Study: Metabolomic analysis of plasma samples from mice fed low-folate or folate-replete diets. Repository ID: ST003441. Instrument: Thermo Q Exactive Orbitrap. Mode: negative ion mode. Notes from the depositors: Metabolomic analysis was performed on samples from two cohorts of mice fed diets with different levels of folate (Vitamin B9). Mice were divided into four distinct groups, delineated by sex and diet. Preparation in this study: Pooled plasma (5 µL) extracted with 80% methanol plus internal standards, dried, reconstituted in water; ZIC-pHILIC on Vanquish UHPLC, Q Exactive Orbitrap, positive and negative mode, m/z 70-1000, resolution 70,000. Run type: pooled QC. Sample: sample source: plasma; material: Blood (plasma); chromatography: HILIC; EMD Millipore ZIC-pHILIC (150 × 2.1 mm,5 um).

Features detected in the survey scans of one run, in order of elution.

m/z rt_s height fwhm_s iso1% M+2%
346.064 233 2.7e4 16 - -
202.019 234 4.2e4 11 - -
164.984 234 3.0e4 183 - -
232.120 236 3.4e4 33 - -
156.955 236 3.0e4 103 - -
378.033 236 2.8e4 18 - -
261.044 237 2.3e5 20 11 -
299.914 237 3.3e4 186 - -
166.048 238 2.6e4 95 - -
122.025 239 3.0e4 121 - -
158.062 239 2.8e4 17 - -
199.955 240 3.2e4 202 - -
219.940 240 3.1e4 163 - -
226.049 240 3.0e4 20 - -
127.052 240 2.4e4 114 - -
242.962 242 4.4e4 88 - -
251.079 242 3.3e4 18 - -
171.832 242 2.3e4 20 - -
125.900 243 9.2e4 5 - -
273.977 243 6.9e4 14 - -
349.003 243 4.7e4 18 - -
507.952 243 4.5e4 12 - -
462.969 243 4.0e4 10 - -
309.901 243 3.4e4 13 - -
446.995 244 2.3e5 8 20 -
423.091 244 1.5e5 13 21 -
220.937 244 1.0e5 243 - -
489.942 244 3.7e4 11 - -
170.834 244 3.7e4 36 - -
339.950 244 3.2e4 10 - -
252.088 244 3.1e4 20 - -
387.999 244 2.5e4 87 - -
167.054 244 2.5e4 12 - -
191.108 244 2.3e4 118 - -
289.951 244 2.3e4 6 - -
463.946 245 2.4e5 16 20 17
233.985 245 2.0e5 13 10 -
132.045 245 9.8e4 16 - -
249.959 245 3.0e4 13 - -
493.913 245 2.5e4 13 - -
211.995 246 1.6e5 12 - -
385.969 246 1.1e5 14 14 -
401.047 246 4.2e4 12 - -
166.062 246 3.3e4 13 - -
131.038 246 3.3e4 13 - -
164.117 246 2.9e4 93 - -
200.174 246 2.9e4 49 - -
541.923 246 2.7e4 19 - -
210.995 246 2.5e4 13 - -
125.900 248 1.0e5 11 - -
107.050 248 9.2e4 16 - -
212.016 248 6.3e4 17 - -
311.899 248 2.9e4 14 - -
390.124 248 2.7e4 17 - -
165.056 249 8.4e4 18 - -
136.992 250 6.2e4 202 - -
260.929 250 3.3e4 81 - -
201.018 251 3.6e4 13 - -
212.083 251 3.0e4 16 - -
148.907 254 2.1e5 5 - -
353.001 254 1.0e5 16 16 -
430.979 254 2.9e4 11 - -
189.132 254 2.4e4 195 - -
104.044 255 4.7e4 19 - -
164.987 255 2.2e4 8 - -
180.879 256 2.6e4 10 - -
112.041 257 9.0e4 27 - -
178.881 257 6.7e4 7 - -
333.008 257 3.6e4 11 - -
94.984 257 2.6e4 8 - -
188.093 259 6.4e4 53 - -
244.906 259 3.0e4 51 - -
518.851 259 3.0e4 77 - -
396.044 260 3.2e4 12 - -
120.997 260 3.0e4 200 - -
540.832 261 2.3e4 147 - -
200.003 262 6.1e4 12 - -
163.041 262 2.8e4 13 - -
275.936 263 4.8e4 190 - -
387.142 263 3.7e4 29 - -
158.083 263 3.2e4 29 - -
214.019 265 2.2e5 15 9 -
202.109 265 3.8e4 30 - -
420.856 266 3.5e4 55 - -
429.084 266 2.8e4 18 - -
380.906 269 6.0e4 182 - -
200.093 269 3.8e4 33 - -
215.104 271 1.0e5 28 - -
151.007 271 2.6e4 18 - -
281.903 272 2.4e4 175 - -
167.054 273 2.7e4 54 - -
439.877 275 3.1e4 197 - -
166.049 275 2.4e4 48 - -
440.873 277 6.2e4 185 - -
185.013 277 5.2e4 16 - -
371.145 278 2.8e4 14 - -
172.041 278 2.7e4 24 - -
150.018 278 2.6e4 27 - -
301.932 278 2.5e4 142 - -
174.078 279 2.4e5 23 7 -
